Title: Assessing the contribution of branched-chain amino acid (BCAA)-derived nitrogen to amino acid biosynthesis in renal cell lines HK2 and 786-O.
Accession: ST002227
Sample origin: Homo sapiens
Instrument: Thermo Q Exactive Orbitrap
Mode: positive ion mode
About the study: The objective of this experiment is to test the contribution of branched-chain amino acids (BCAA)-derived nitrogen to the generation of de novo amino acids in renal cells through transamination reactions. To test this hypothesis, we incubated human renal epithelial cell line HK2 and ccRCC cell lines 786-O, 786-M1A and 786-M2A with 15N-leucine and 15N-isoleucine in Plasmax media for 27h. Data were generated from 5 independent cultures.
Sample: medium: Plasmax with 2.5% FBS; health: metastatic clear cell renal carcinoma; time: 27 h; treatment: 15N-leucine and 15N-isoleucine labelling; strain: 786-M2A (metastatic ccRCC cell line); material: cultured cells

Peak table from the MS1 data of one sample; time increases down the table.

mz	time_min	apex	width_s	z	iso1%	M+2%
129.077	14.24	9.8e4	89	-	-	-
199.132	14.24	8.3e4	13	-	-	-
260.221	14.26	1.7e5	187	-	-	-
706.366	14.26	9.4e4	10	-	-	-
270.147	14.26	9.2e4	35	-	-	-
137.059	14.29	9.2e5	5	-	-	-
217.949	14.29	1.8e5	134	-	-	-
233.149	14.29	8.5e4	23	-	-	-
115.086	14.31	6.4e5	18	-	-	-
164.930	14.31	3.9e5	147	-	-	-
134.094	14.31	3.1e5	18	-	-	-
255.097	14.33	4.1e5	21	1	14	-
621.939	14.33	1.9e5	7	-	-	-
661.203	14.33	1.8e5	13	-	-	-
117.067	14.33	1.4e5	10	-	-	-
706.222	14.33	1.3e5	19	-	-	-
617.821	14.35	1.3e5	62	-	-	-
306.870	14.35	1.0e5	93	-	-	-
212.062	14.35	9.9e4	63	-	-	-
189.134	14.42	1.5e5	17	-	-	-
129.138	14.44	7.6e5	438	-	-	-
284.888	14.44	1.4e5	63	-	-	-
183.974	14.44	1.1e5	61	-	-	-
306.180	14.44	1.1e5	102	-	-	-
131.118	14.44	1.0e5	162	-	-	-
165.113	14.44	8.9e4	40	-	-	-
618.071	14.48	1.5e5	36	-	-	-
619.443	14.48	9.1e4	18	-	-	-
483.990	14.50	3.1e5	44	-	-	-
715.553	14.50	1.1e5	13	-	-	-
707.647	14.50	1.1e5	12	-	-	-
186.123	14.50	9.5e4	12	-	-	-
175.144	14.52	2.9e5	16	-	-	-
167.106	14.52	1.2e5	200	-	-	-
168.122	14.55	9.7e4	199	-	-	-
344.226	14.59	9.8e4	207	-	-	-
611.182	14.59	9.6e4	209	-	-	-
130.966	14.59	9.0e4	40	-	-	-
112.050	14.61	5.9e5	9	-	-	-
190.049	14.61	1.8e5	197	-	-	-
707.363	14.63	2.1e5	26	-	-	-
619.194	14.63	1.6e5	28	-	-	-
212.108	14.63	8.7e4	13	-	-	-
103.086	14.63	8.4e4	167	-	-	-
212.084	14.66	2.0e5	191	-	-	-
344.057	14.68	7.1e5	10	-	-	-
323.072	14.68	6.7e5	9	1	14	-
216.066	14.68	5.8e5	112	-	-	-
555.144	14.68	1.4e5	8	-	-	-
184.081	14.68	1.0e5	202	-	-	-
237.169	14.68	9.1e4	199	-	-	-
223.050	14.68	8.4e4	12	-	-	-
232.040	14.68	8.3e4	25	-	-	-
250.050	14.70	6.7e5	23	-	-	-
304.065	14.70	3.3e5	10	-	-	-
212.104	14.70	1.8e5	58	-	-	-
345.054	14.70	1.1e5	8	-	-	-
716.303	14.72	1.4e5	9	-	-	-
621.816	14.72	1.2e5	18	-	-	-
275.103	14.74	1.2e5	34	-	-	-
111.044	14.74	1.0e5	194	-	-	-
212.104	14.76	1.5e5	45	-	-	-
215.023	14.76	1.1e5	199	-	-	-
709.645	14.76	1.1e5	21	-	-	-
145.097	14.76	1.0e5	95	-	-	-
98.984	14.78	8.7e5	53	-	-	-
216.631	14.78	2.5e5	13	-	-	-
146.081	14.78	1.1e5	191	-	-	-
173.092	14.78	9.2e4	191	-	-	-
165.067	14.78	9.1e4	187	-	-	-
716.220	14.81	2.2e5	15	-	-	-
275.207	14.81	1.8e5	17	-	-	-
706.080	14.81	9.0e4	13	-	-	-
213.159	14.81	8.5e4	44	-	-	-
139.050	14.83	1.4e5	10	-	-	-
170.096	14.83	1.1e5	206	-	-	-
124.041	14.87	9.2e4	117	-	-	-
242.157	14.89	1.3e5	199	-	-	-
405.198	14.89	1.2e5	100	-	-	-
139.050	14.91	1.6e5	6	-	-	-
237.195	14.91	1.3e5	74	-	-	-
707.505	14.91	1.0e5	47	-	-	-
155.117	14.93	1.2e5	197	-	-	-
239.931	14.96	1.8e5	150	-	-	-
238.897	14.96	1.7e5	168	-	-	-
98.984	15.00	7.7e5	12	-	-	-
428.035	15.00	1.7e5	12	-	-	-
335.156	15.00	1.1e5	108	-	-	-
144.065	15.00	8.3e4	147	-	-	-
487.211	15.02	9.1e4	14	-	-	-
188.175	15.04	3.3e5	52	-	-	-
180.101	15.07	1.1e5	199	-	-	-
570.455	15.09	9.0e4	165	-	-	-
154.122	15.09	8.7e4	187	-	-	-
715.805	15.11	1.2e5	13	-	-	-
204.922	15.11	9.4e4	125	-	-	-
523.996	15.15	1.9e5	59	-	-	-
177.112	15.15	1.1e5	200	-	-	-
619.195	15.17	1.5e5	6	-	-	-
166.097	15.17	1.1e5	164	-	-	-
212.105	15.19	1.7e5	138	-	-	-
212.063	15.19	8.8e4	36	-	-	-
169.094	15.22	2.7e5	14	-	-	-
129.102	15.22	1.8e5	22	-	-	-
139.050	15.22	1.7e5	22	-	-	-
622.315	15.22	1.4e5	28	-	-	-
706.221	15.22	1.3e5	6	-	-	-
220.177	15.22	1.1e5	202	-	-	-
707.506	15.22	9.4e4	17	-	-	-
358.199	15.24	2.8e5	12	-	-	-
170.117	15.24	2.0e5	199	-	-	-
143.010	15.24	1.3e5	196	-	-	-
215.093	15.26	1.2e5	197	-	-	-
621.691	15.26	1.1e5	10	-	-	-
170.139	15.26	9.3e4	165	-	-	-
128.070	15.28	3.1e5	138	-	-	-
84.081	15.28	2.9e5	14	-	-	-
617.946	15.32	1.1e5	35	-	-	-
237.910	15.32	9.7e4	182	-	-	-
618.819	15.34	2.8e5	17	-	-	-
710.929	15.37	1.9e5	6	-	-	-
151.032	15.39	1.7e5	201	-	-	-
621.815	15.39	1.0e5	21	-	-	-
98.984	15.41	8.7e5	19	-	-	-
618.196	15.41	1.2e5	58	-	-	-
115.075	15.43	1.3e5	194	-	-	-
618.320	15.43	8.5e4	17	-	-	-
621.191	15.45	1.2e5	36	-	-	-
212.086	15.47	1.6e5	45	-	-	-
109.064	15.54	9.8e4	191	-	-	-
706.648	15.56	8.6e4	18	-	-	-
252.003	15.58	1.0e5	196	-	-	-
260.879	15.60	1.7e5	169	-	-	-
621.441	15.63	1.1e5	21	1	62	-
327.027	15.63	8.5e4	99	-	-	-
621.567	15.65	1.7e5	8	-	-	-
221.138	15.65	9.7e4	192	-	-	-
176.116	15.67	1.5e5	16	-	-	-
619.193	15.67	1.0e5	23	-	-	-
252.163	15.70	2.9e5	13	2	24	-
198.112	15.70	1.0e5	197	-	-	-
114.055	15.70	8.3e4	187	-	-	-
619.319	15.72	1.2e5	10	-	-	-
181.028	15.74	1.2e5	155	-	-	-
212.127	15.80	1.2e5	116	-	-	-
706.934	15.80	1.2e5	20	-	-	-
189.134	15.82	5.8e5	15	-	-	-
227.102	15.82	1.5e5	134	-	-	-
280.163	15.82	1.4e5	176	-	-	-
100.039	15.82	1.2e5	181	-	-	-
156.101	15.82	1.1e5	191	-	-	-
236.149	15.82	1.0e5	192	-	-	-
111.055	15.84	1.1e5	113	-	-	-
171.137	15.84	9.0e4	148	-	-	-
160.180	15.87	2.3e5	196	-	-	-
139.050	15.89	1.3e5	5	-	-	-
621.441	15.91	1.0e5	18	-	-	-
329.024	15.93	8.4e4	62	-	-	-
157.028	15.95	2.5e5	187	-	-	-
618.445	15.95	1.5e5	17	-	-	-
715.888	15.95	9.8e4	11	-	-	-
201.159	15.95	9.2e4	131	-	-	-
98.984	15.97	8.6e5	36	-	-	-
139.050	15.97	1.4e5	8	-	-	-
172.133	15.97	1.4e5	202	-	-	-
706.079	15.97	8.4e4	14	-	-	-
304.264	15.97	8.3e4	87	-	-	-
621.691	15.99	1.2e5	14	-	-	-
183.101	16.04	9.3e4	192	-	-	-
706.791	16.06	8.4e4	12	-	-	-
252.996	16.08	7.4e5	406	-	-	-
164.066	16.08	7.2e5	253	-	-	-
203.222	16.08	2.7e5	195	-	-	-
284.196	16.08	1.3e5	119	-	-	-
188.091	16.08	9.0e4	188	-	-	-
205.085	16.08	8.5e4	190	-	-	-
183.078	16.10	1.1e6	471	-	-	-
174.992	16.10	2.6e5	207	-	-	-
622.189	16.10	1.3e5	26	-	-	-
622.441	16.10	9.8e4	12	-	-	-
98.984	16.14	8.9e5	14	-	-	-
707.363	16.14	1.1e5	39	-	-	-
112.120	16.17	2.2e5	199	-	-	-
219.189	16.17	2.0e5	46	-	-	-
300.201	16.19	1.1e5	196	-	-	-
147.168	16.21	6.3e5	205	-	-	-
107.070	16.21	2.3e5	402	-	-	-
710.217	16.21	1.3e5	14	1	65	-
151.111	16.21	1.2e5	162	-	-	-
111.080	16.21	8.7e4	168	-	-	-
236.896	16.21	8.7e4	141	-	-	-
707.219	16.23	1.3e5	72	-	-	-
264.158	16.25	1.2e5	200	-	-	-
618.071	16.27	1.4e5	36	-	-	-
372.064	16.30	1.8e5	117	-	-	-
388.226	16.32	1.6e5	197	-	-	-
85.051	16.32	1.2e5	206	-	-	-
98.984	16.34	9.5e5	22	-	-	-
166.143	16.34	1.1e5	193	-	-	-
149.023	16.36	8.2e5	398	-	-	-
123.040	16.36	7.9e5	233	-	-	-
90.104	16.36	3.0e5	128	-	-	-
79.021	16.36	1.2e5	202	-	-	-
142.086	16.36	1.2e5	197	-	-	-
166.049	16.36	8.5e4	92	-	-	-
617.945	16.40	1.0e5	40	-	-	-
618.320	16.42	1.5e5	14	-	-	-
116.002	16.44	1.3e5	179	-	-	-
710.643	16.44	1.0e5	10	-	-	-
180.044	16.46	9.1e5	258	1	8	-
289.227	16.46	1.1e5	187	-	-	-
261.241	16.46	8.4e4	187	-	-	-
141.050	16.49	1.8e5	195	-	-	-
139.050	16.49	1.4e5	17	-	-	-
153.090	16.49	8.9e4	198	-	-	-
254.993	16.51	1.5e5	194	-	-	-
239.148	16.51	1.5e5	201	-	-	-
125.038	16.51	1.3e5	190	-	-	-
326.850	16.51	1.0e5	62	-	-	-
247.226	16.53	9.2e4	199	-	-	-
234.133	16.57	3.3e5	212	-	-	-
159.065	16.57	1.8e5	201	-	-	-
304.229	16.57	9.1e4	99	-	-	-
181.122	16.57	8.4e4	105	-	-	-
132.076	16.59	3.9e5	5	-	-	-
348.027	16.59	1.6e5	205	-	-	-
162.112	16.59	1.3e5	10	-	-	-
710.218	16.59	1.1e5	22	-	-	-
223.050	16.59	1.1e5	107	-	-	-
709.931	16.59	1.1e5	49	-	-	-
210.169	16.59	1.0e5	204	-	-	-
261.159	16.59	8.9e4	192	-	-	-
215.163	16.62	1.3e5	196	-	-	-
136.105	16.66	1.3e5	209	-	-	-
166.046	16.66	1.1e5	86	-	-	-
139.050	16.72	1.6e5	42	-	-	-
202.180	16.74	2.0e5	387	-	-	-
618.445	16.74	1.0e5	29	-	-	-
326.987	16.74	9.1e4	183	-	-	-
178.107	16.74	8.4e4	90	-	-	-
143.039	16.77	3.6e5	119	-	-	-
140.997	16.77	1.7e5	118	-	-	-
166.064	16.77	1.2e5	190	-	-	-
193.133	16.79	1.2e5	199	-	-	-
619.194	16.79	1.2e5	28	-	-	-
169.085	16.79	9.7e4	131	-	-	-
223.096	16.81	2.0e5	202	-	-	-
619.069	16.81	1.1e5	32	-	-	-
212.985	16.81	1.0e5	59	-	-	-
279.158	16.83	5.4e5	401	-	-	-
617.820	16.83	1.0e5	22	2	83	-
346.030	16.85	4.4e5	206	-	-	-
132.102	16.85	1.3e5	197	-	-	-
172.169	16.85	8.5e4	169	-	-	-
235.168	16.85	8.3e4	147	-	-	-
119.039	16.89	1.2e5	76	-	-	-
241.154	16.91	8.8e5	399	-	-	-
143.106	16.91	1.2e5	113	-	-	-
176.989	16.91	9.6e4	108	-	-	-
618.569	16.94	1.0e5	50	-	-	-
88.075	16.96	1.0e6	326	-	-	-
98.984	16.96	9.0e5	40	-	-	-
102.127	16.96	6.7e5	409	-	-	-
141.091	16.96	1.6e5	205	-	-	-
325.176	16.96	1.2e5	53	-	-	-
212.127	16.96	1.1e5	55	-	-	-
707.077	16.98	1.0e5	22	-	-	-
233.149	16.98	9.6e4	165	-	-	-
169.122	16.98	8.5e4	74	-	-	-
332.998	17.00	4.0e5	207	-	-	-
177.054	17.00	3.0e5	206	-	-	-
710.643	17.00	1.3e5	35	-	-	-
280.163	17.00	1.2e5	32	-	-	-
329.024	17.00	9.5e4	27	-	-	-
236.112	17.02	4.0e5	210	-	-	-
188.127	17.02	1.1e5	24	-	-	-
199.179	17.02	9.6e4	195	-	-	-
304.265	17.02	9.1e4	53	-	-	-
212.062	17.02	8.6e4	95	-	-	-
306.253	17.04	2.2e5	200	-	-	-
207.158	17.04	2.0e5	201	-	-	-
332.278	17.04	1.8e5	113	-	-	-
374.061	17.04	1.6e5	107	-	-	-
706.935	17.04	1.2e5	23	-	-	-
218.109	17.04	1.1e5	109	-	-	-
154.086	17.04	1.1e5	189	-	-	-
134.081	17.04	1.1e5	192	-	-	-
538.161	17.04	9.7e4	179	-	-	-
250.118	17.04	8.4e4	103	-	-	-
711.216	17.06	1.2e5	10	-	-	-
155.106	17.09	1.1e5	209	-	-	-
197.153	17.13	8.8e4	103	-	-	-
344.033	17.17	4.2e5	359	-	-	-
130.966	17.19	1.1e5	100	-	-	-
250.050	17.21	1.1e6	37	-	-	-
136.075	17.21	1.1e6	320	-	-	-
182.023	17.21	5.3e5	156	-	-	-
232.040	17.21	1.3e5	23	-	-	-
127.111	17.21	1.0e5	194	-	-	-
125.096	17.21	1.0e5	174	-	-	-
124.041	17.21	8.5e4	12	-	-	-
710.502	17.21	8.5e4	9	-	-	-
187.999	17.26	8.4e4	65	-	-	-
253.179	17.28	2.9e5	401	-	-	-
316.187	17.28	2.2e5	60	-	-	-
179.010	17.28	1.0e5	15	-	-	-
241.067	17.28	8.6e4	14	-	-	-
96.957	17.30	3.4e5	14	-	-	-
310.234	17.30	2.3e5	215	-	-	-
228.006	17.30	1.2e5	8	-	-	-
131.106	17.30	1.1e5	197	-	-	-
462.145	17.32	1.7e5	202	-	-	-
136.949	17.34	6.0e5	52	-	-	-
203.955	17.34	5.8e5	14	-	-	-
142.948	17.34	4.7e5	13	-	-	-
186.943	17.34	2.9e5	11	-	-	-
199.093	17.34	2.0e5	27	-	-	-
204.922	17.34	1.5e5	5	-	-	-
129.127	17.34	1.5e5	131	-	-	-
121.966	17.34	1.5e5	77	-	-	-
243.119	17.34	1.4e5	10	-	-	-
177.976	17.34	1.2e5	9	-	-	-
206.943	17.34	1.1e5	9	-	-	-
122.006	17.34	1.1e5	10	-	-	-
120.972	17.34	1.1e5	6	-	-	-
301.140	17.34	9.7e4	60	-	-	-
162.928	17.36	8.7e5	45	-	-	-
215.125	17.36	8.4e5	64	1	10	-
164.929	17.36	6.5e5	27	-	-	-
166.974	17.36	4.9e5	11	-	-	-
173.078	17.36	3.1e5	16	-	-	-
235.080	17.36	3.1e5	20	-	-	-
152.948	17.36	3.0e5	18	-	-	-
350.229	17.36	2.7e5	27	-	-	-
296.050	17.36	2.7e5	7	-	-	-
226.936	17.36	2.6e5	10	-	-	-
180.963	17.36	2.3e5	10	-	-	-
257.135	17.36	1.8e5	11	-	-	-
352.874	17.36	1.7e5	6	-	-	-
201.109	17.36	1.4e5	13	-	-	-
128.966	17.38	7.4e5	21	-	-	-
350.986	17.38	5.4e5	30	-	-	-
256.058	17.38	5.3e5	13	-	-	-
242.913	17.38	4.6e5	25	-	-	-
152.128	17.38	2.8e5	212	-	-	-
252.024	17.38	2.8e5	11	-	-	-
334.864	17.38	2.2e5	15	-	-	-
348.877	17.38	1.4e5	5	-	-	-
312.906	17.38	1.0e5	11	-	-	-
348.989	17.40	6.4e5	27	-	-	-
186.911	17.40	5.1e5	19	-	-	-
140.971	17.40	3.2e5	11	-	-	-
168.922	17.40	2.6e5	16	-	-	-
239.088	17.40	2.6e5	14	-	-	-
292.907	17.40	2.5e5	10	-	-	-
352.983	17.40	2.4e5	15	-	-	-
440.828	17.40	1.5e5	11	-	-	-
484.894	17.40	1.5e5	24	-	-	-
308.885	17.42	9.1e5	25	-	-	-
374.856	17.42	6.9e5	20	-	-	-
546.792	17.42	3.2e5	11	-	-	-
586.784	17.42	2.5e5	16	-	-	-
349.195	17.42	2.1e5	22	-	-	-
128.936	17.45	8.2e5	9	-	-	-
128.945	17.45	7.7e5	20	-	-	-
227.124	17.45	5.0e5	23	-	-	-
234.952	17.45	3.6e5	9	-	-	-
234.933	17.45	2.8e5	18	-	-	-
274.955	17.45	2.5e5	8	-	-	-
229.140	17.45	2.4e5	10	-	-	-
147.998	17.45	2.1e5	6	-	-	-
739.812	17.45	2.1e5	14	-	-	-
234.819	17.45	1.9e5	18	-	-	-
286.927	17.45	9.2e4	13	-	-	-
171.098	17.47	7.1e5	22	-	-	-
541.818	17.47	4.3e5	9	-	-	-
718.800	17.47	3.5e5	8	-	-	-
634.818	17.47	3.1e5	10	-	-	-
480.820	17.47	2.8e5	6	-	-	-
266.896	17.47	2.8e5	20	-	-	-
561.826	17.47	2.8e5	13	-	-	-
454.841	17.47	2.7e5	14	-	-	-
84.963	17.47	2.1e5	5	-	-	-
697.319	17.47	1.8e5	6	-	-	-
332.867	17.47	1.0e5	15	-	-	-
316.905	17.47	1.0e5	13	-	-	-
685.827	17.49	1.1e6	13	-	-	-
102.974	17.49	8.5e5	14	-	-	-
234.907	17.49	7.5e5	15	-	-	-
571.848	17.49	6.8e5	14	-	-	-
105.042	17.49	6.8e5	20	-	-	-
209.972	17.49	6.7e5	20	-	-	-
487.866	17.49	6.6e5	14	-	-	-
665.817	17.49	6.4e5	12	-	-	-
274.897	17.49	4.4e5	14	-	-	-
292.920	17.49	3.4e5	15	-	-	-
234.957	17.49	2.7e5	23	-	-	-
550.836	17.49	2.7e5	8	-	-	-
667.791	17.49	2.4e5	8	-	-	-
687.799	17.49	2.3e5	8	-	-	-
